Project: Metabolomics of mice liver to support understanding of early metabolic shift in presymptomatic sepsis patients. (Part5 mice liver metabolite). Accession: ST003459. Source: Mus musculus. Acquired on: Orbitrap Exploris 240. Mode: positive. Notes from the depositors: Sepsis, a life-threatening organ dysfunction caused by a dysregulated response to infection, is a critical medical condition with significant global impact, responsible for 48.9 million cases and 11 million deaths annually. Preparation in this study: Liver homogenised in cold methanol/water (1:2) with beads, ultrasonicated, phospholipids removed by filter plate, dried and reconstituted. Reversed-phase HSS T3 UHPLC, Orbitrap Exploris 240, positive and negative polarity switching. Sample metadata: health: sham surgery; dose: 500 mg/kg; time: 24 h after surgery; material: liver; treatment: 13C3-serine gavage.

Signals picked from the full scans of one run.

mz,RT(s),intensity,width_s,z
489.948,382,4.9e5,3,3
187.108,382,4.9e5,3,-
830.429,382,4.0e5,3,-
321.192,382,3.7e5,3,-
595.340,382,3.6e5,3,-
364.700,382,3.5e5,3,-
638.593,382,3.3e5,4,-
568.322,382,3.3e5,2,-
726.895,382,3.1e5,3,2
569.804,382,3.0e5,3,-
638.341,382,2.8e5,3,2
418.265,382,2.6e5,3,-
393.213,382,2.6e5,3,-
407.766,382,2.6e5,3,-
401.239,382,2.4e5,3,-
172.133,382,2.4e5,3,-
622.823,382,1.8e5,3,-
565.305,382,1.4e6,3,3
691.353,382,1.3e6,3,1
617.388,382,8.6e5,3,-
606.323,382,7.9e5,3,-
617.638,382,7.2e5,3,-
522.291,382,6.5e5,3,3
287.137,382,6.1e5,2,-
617.137,382,5.5e5,3,-
608.338,382,5.3e5,3,-
507.267,382,4.9e5,3,-
645.348,382,4.5e5,3,-
389.559,382,4.0e5,3,3
583.834,382,3.9e5,3,-
396.213,382,3.2e5,3,-
707.894,382,3.0e5,3,-
261.127,382,3.0e5,4,-
588.107,382,2.9e5,3,-
645.099,382,2.8e5,3,-
550.315,382,2.8e5,4,-
659.605,382,2.5e5,3,-
659.854,382,2.5e5,3,-
587.856,382,2.4e5,2,-
472.264,382,2.3e5,3,3
424.231,382,2.3e5,3,-
188.152,383,1.7e6,3,-
329.150,383,1.3e6,3,-
333.156,383,1.0e6,3,-
272.186,383,8.8e5,3,-
632.304,383,5.9e5,2,-
810.491,383,5.2e5,3,2
422.269,383,4.3e5,3,-
253.165,383,3.9e5,3,-
516.318,383,3.2e5,4,-
386.737,383,3.1e5,3,-
498.285,383,1.8e5,3,-
576.827,384,1.1e6,3,2
591.326,384,1.1e6,3,-
379.221,384,8.0e5,3,-
384.887,384,6.5e5,3,3
397.256,384,6.4e5,3,-
784.690,384,5.3e5,3,2
627.953,384,5.1e5,3,-
628.154,384,4.5e5,3,-
532.324,384,4.3e5,2,-
784.941,384,4.2e5,3,-
393.746,384,3.3e5,3,-
421.281,384,2.9e5,3,-
647.365,384,2.6e5,3,-
531.801,384,2.5e5,3,-
431.912,384,2.0e5,3,-
594.342,384,1.6e5,3,-
276.134,384,8.6e5,2,-
786.845,384,7.6e5,3,-
621.142,384,7.5e5,3,-
787.045,384,7.1e5,3,-
786.644,384,6.5e5,3,-
672.710,384,4.4e5,3,3
807.050,384,3.6e5,3,-
787.246,384,3.5e5,3,-
672.543,384,3.4e5,3,3
786.443,384,3.0e5,3,1
807.251,384,2.9e5,3,-
806.849,384,2.1e5,3,-
807.451,384,2.0e5,3,-
660.356,384,1.9e5,5,-
620.892,385,9.4e5,3,2
620.641,385,6.0e5,3,-
537.783,385,5.7e5,3,2
387.260,385,5.0e5,3,-
507.788,385,4.8e5,3,-
149.074,385,4.5e5,3,-
741.922,385,4.3e5,3,-
485.810,385,3.5e5,3,-
328.127,385,3.5e5,3,-
301.119,385,3.5e5,3,-
593.941,385,2.1e5,3,-
650.859,385,2.0e5,3,-
285.124,385,1.9e5,3,-
534.286,385,1.6e5,5,-
418.753,386,1.3e6,3,2
524.598,386,1.2e6,3,3
361.714,386,7.2e5,2,-
402.233,386,6.9e5,3,1
532.281,386,6.9e5,3,2
366.202,386,6.8e5,5,-
579.293,386,5.9e5,3,2
722.420,386,5.7e5,2,-
388.185,386,3.5e5,3,-
692.366,386,2.3e5,3,-
407.229,386,2.2e5,6,-
474.761,386,2.1e5,3,-
703.379,386,1.7e5,3,-
632.012,386,1.2e6,3,3
613.331,386,1.0e6,3,2
701.912,386,9.1e5,3,2
431.262,386,8.4e5,3,-
491.254,386,8.3e5,3,2
742.421,386,7.5e5,3,-
512.300,386,7.1e5,3,3
780.947,386,5.7e5,3,2
105.033,386,5.5e5,2,-
371.714,386,5.3e5,3,-
180.065,386,5.0e5,2,-
786.394,386,4.4e5,3,2
346.216,386,3.5e5,3,-
603.349,386,3.3e5,3,-
641.335,386,2.8e5,4,-
474.511,386,2.7e5,4,-
806.440,386,1.6e5,3,-
281.150,387,1.7e6,3,-
216.123,387,9.5e5,3,-
564.344,387,9.0e5,3,3
686.389,387,6.2e5,3,2
557.322,387,5.9e5,3,2
529.269,387,5.8e5,3,3
775.216,387,4.7e5,2,-
423.760,387,4.0e5,3,-
423.509,387,3.8e5,3,-
774.967,387,3.7e5,2,-
684.376,387,3.4e5,3,-
507.228,387,3.4e5,3,-
81.070,387,2.8e5,3,-
665.352,387,2.7e5,4,-
793.399,387,2.6e5,3,2
639.858,387,2.1e5,3,-
590.318,387,2.1e5,3,-
127.075,387,2.0e5,3,-
354.200,388,1.3e6,3,1
733.902,388,1.1e6,3,2
202.107,388,9.7e5,3,-
215.139,388,9.6e5,3,-
706.386,388,8.8e5,3,2
701.044,388,8.7e5,3,3
272.089,388,7.3e5,3,-
316.223,388,5.0e5,3,-
421.256,388,4.9e5,2,-
687.376,388,4.6e5,3,1
334.140,388,3.4e5,3,-
458.922,388,3.3e5,3,-
724.378,388,2.8e5,4,-
583.378,388,2.6e5,5,2
187.144,388,2.4e5,3,-
452.252,388,2.0e5,3,-
156.102,388,2.0e5,3,-
338.205,388,1.8e5,3,-
559.328,388,1.6e5,3,-
784.083,388,8.0e5,3,3
658.359,388,7.8e5,3,2
678.110,388,7.3e5,3,-
347.172,388,6.7e5,3,-
369.154,388,6.3e5,3,-
522.794,388,6.2e5,3,-
430.303,388,5.0e5,3,-
677.859,388,3.7e5,3,2
711.400,388,3.5e5,3,-
350.174,388,2.0e5,3,-
472.324,388,1.6e5,3,-
249.127,389,1.2e6,3,-
267.168,389,1.0e6,3,-
298.116,389,9.9e5,3,-
359.229,389,8.7e5,3,-
259.108,389,8.2e5,3,-
86.096,389,7.2e5,3,-
117.070,389,6.8e5,4,-
754.893,389,6.6e5,3,2
545.336,389,6.4e5,3,3
371.227,389,5.3e5,3,-
205.083,389,5.0e5,3,-
588.314,389,3.6e5,4,-
573.817,389,3.1e5,3,2
649.868,389,3.0e5,3,-
528.298,389,2.6e5,4,-
616.335,389,2.6e5,3,-
381.211,389,2.5e5,3,-
422.881,389,2.5e5,3,-
679.416,389,2.4e5,3,-
808.918,389,2.1e5,5,-
530.320,390,1.0e6,3,2
420.005,390,9.2e5,3,-
625.843,390,9.2e5,4,2
420.256,390,7.9e5,3,-
536.299,390,7.3e5,3,2
417.565,390,5.9e5,4,3
621.372,390,5.0e5,3,-
385.714,390,4.8e5,3,-
633.819,390,3.4e5,3,2
316.127,390,3.3e5,3,-
377.184,390,2.9e5,3,-
839.506,390,2.5e5,3,-
695.394,390,2.3e5,3,-
592.342,390,1.8e5,3,-
500.266,390,1.7e5,3,-
827.920,390,1.6e5,3,-
285.124,390,1.5e6,3,-
492.817,390,9.9e5,3,2
104.053,390,9.3e5,3,-
317.147,390,9.2e5,4,-
508.612,390,8.1e5,3,3
478.317,390,7.5e5,4,-
822.775,390,7.5e5,3,3
373.281,390,6.6e5,3,-
569.377,390,6.5e5,3,-
652.063,390,5.2e5,3,2
565.297,390,4.9e5,2,-
773.406,390,4.7e5,3,2
726.764,390,4.6e5,3,3
565.047,390,4.3e5,3,-
308.160,390,3.9e5,3,-
540.351,390,3.8e5,3,2
691.391,390,3.4e5,4,-
691.557,390,3.3e5,3,-
753.064,390,3.3e5,3,3
488.947,390,2.9e5,3,3
674.409,390,2.0e5,3,-
385.742,390,2.0e5,4,-
680.368,390,1.8e5,3,-
387.260,391,1.4e6,4,-
586.831,391,7.9e5,4,2
666.388,391,4.6e5,2,-
651.811,391,4.1e5,3,2
675.881,391,3.4e5,3,2
196.097,391,2.8e5,4,-
130.086,391,2.8e5,7,-
414.249,391,2.1e5,3,-
787.955,392,1.1e6,3,2
626.811,392,9.6e5,3,2
789.938,392,8.2e5,3,2
401.287,392,6.9e5,3,-
166.086,392,6.9e5,3,-
484.275,392,6.2e5,3,3
581.814,392,6.1e5,3,-
174.149,392,5.9e5,3,-
577.310,392,5.7e5,3,1
382.245,392,5.4e5,3,-
565.856,392,5.4e5,3,-
446.260,392,5.0e5,3,-
72.081,392,4.9e5,3,-
678.378,392,4.8e5,3,-
410.229,392,4.7e5,3,-
636.689,392,4.7e5,3,3
642.419,392,4.3e5,3,-
409.242,392,3.9e5,5,-
603.001,392,3.9e5,3,-
432.210,392,3.7e5,3,-
673.359,392,3.6e5,4,2
418.210,392,3.5e5,6,3
187.108,392,3.3e5,3,-
288.192,392,3.3e5,3,-
546.313,392,3.0e5,3,-
869.468,392,2.8e5,3,-
577.851,392,2.6e5,3,-
693.706,392,2.5e5,3,3
711.891,392,1.0e6,3,2
572.864,392,9.9e5,3,2
512.757,392,7.2e5,3,2
579.980,392,6.7e5,3,3
386.719,392,6.4e5,3,-
366.202,392,6.0e5,3,-
725.909,392,4.7e5,3,1
388.185,392,4.5e5,3,-
391.224,392,4.5e5,3,-
682.380,392,4.3e5,3,2
445.206,392,4.0e5,3,-
682.129,392,3.2e5,3,2
360.213,392,3.1e5,3,-
470.238,392,2.9e5,3,-
578.953,392,2.8e5,3,3
665.684,392,2.4e5,4,-
501.246,392,2.2e5,5,-
475.263,392,2.2e5,5,-
694.874,392,1.8e5,3,-
463.759,393,1.1e6,3,2
274.176,393,7.8e5,3,-
421.212,393,5.3e5,3,-
372.202,393,3.7e5,3,-
665.016,393,3.1e5,3,-
771.909,393,3.0e5,3,-
689.881,393,3.0e5,5,-
704.715,393,2.8e5,2,-
705.386,393,2.2e5,3,-
619.553,393,2.2e5,3,-
743.428,393,1.9e5,3,-
584.652,393,1.6e5,3,-
485.327,394,8.2e5,3,2
345.213,394,6.4e5,3,-
164.074,394,5.0e5,3,-
690.131,394,4.5e5,3,-
334.177,394,4.3e5,5,-
364.227,394,4.3e5,3,-
690.383,394,4.3e5,3,-
637.719,394,4.2e5,3,3
494.283,394,3.7e5,3,-
503.325,394,3.3e5,3,-
557.686,394,3.3e5,3,3
565.798,394,3.1e5,5,-
553.014,394,3.1e5,3,-
764.459,394,2.9e5,3,-
919.838,394,2.0e5,3,-
794.428,394,1.9e5,4,-
620.840,394,7.6e5,3,2
478.272,394,6.5e5,3,-
651.917,394,6.1e5,3,-
435.281,394,4.4e5,3,-
489.773,394,4.4e5,3,-
781.402,394,3.5e5,3,-
332.218,394,3.2e5,3,-
867.439,394,2.9e5,3,-
444.318,394,2.9e5,3,-
765.129,394,2.3e5,3,-
575.323,394,2.2e5,5,-
260.160,395,1.2e6,3,-
282.143,395,8.1e5,3,-
566.297,395,5.6e5,4,3
509.201,395,3.3e5,3,-
694.720,395,3.3e5,3,3
500.764,395,3.2e5,3,-
223.154,395,2.5e5,6,-
698.042,395,1.9e5,3,-
435.615,395,1.6e5,3,-
514.371,396,1.1e6,3,-
472.325,396,1.0e6,3,-
371.235,396,9.8e5,3,-
846.468,396,7.7e5,3,2
769.424,396,5.1e5,3,2
689.029,396,5.0e5,3,-
652.041,396,3.0e5,3,-
766.440,396,2.7e5,3,-
616.343,396,2.7e5,4,-
283.142,396,2.6e5,3,-
328.211,396,2.5e5,3,-
336.226,396,2.4e5,3,-
693.385,396,1.6e5,3,2
336.192,396,1.7e6,3,1
302.207,396,1.1e6,3,-
607.369,396,9.4e5,3,3
797.000,396,8.7e5,3,-
358.174,396,8.5e5,3,-
797.201,396,8.1e5,3,-
612.041,396,7.7e5,3,3
256.166,396,6.8e5,4,-
433.748,396,6.3e5,3,-
257.150,396,6.2e5,5,-
797.401,396,6.2e5,3,-
796.799,396,6.1e5,4,-
644.909,396,5.7e5,3,2
331.989,396,5.5e5,3,3
430.275,396,5.2e5,3,3
324.189,396,5.1e5,3,-
492.269,396,5.0e5,3,2
171.113,396,3.8e5,3,-
490.287,396,3.6e5,3,-
664.334,396,3.4e5,5,-
686.135,396,3.2e5,3,-
797.601,396,2.8e5,3,-
707.644,396,2.7e5,3,-
771.434,396,2.7e5,3,-
247.144,396,2.7e5,3,-
713.392,396,2.4e5,3,-
650.020,396,2.3e5,5,-
424.567,396,2.3e5,3,-
346.234,396,1.8e5,5,-
524.003,397,1.0e6,3,3
373.281,397,9.5e5,3,-
646.320,397,7.6e5,3,-
296.158,397,6.9e5,5,-
398.231,397,6.5e5,3,-
413.755,397,6.2e5,3,-
510.782,397,5.5e5,3,-
503.262,397,5.0e5,2,-
581.333,397,4.0e5,3,-
807.397,397,2.6e5,3,-
187.096,397,2.4e5,3,-
704.133,397,1.9e5,3,2
574.348,397,1.6e5,5,-
401.287,398,1.6e6,3,1
449.241,398,1.4e6,3,-
449.040,398,1.1e6,3,-
449.441,398,9.5e5,3,-
709.386,398,8.1e5,3,3
580.070,398,8.0e5,3,-
579.819,398,6.9e5,3,2
586.003,398,6.5e5,3,3
566.795,398,6.3e5,3,2
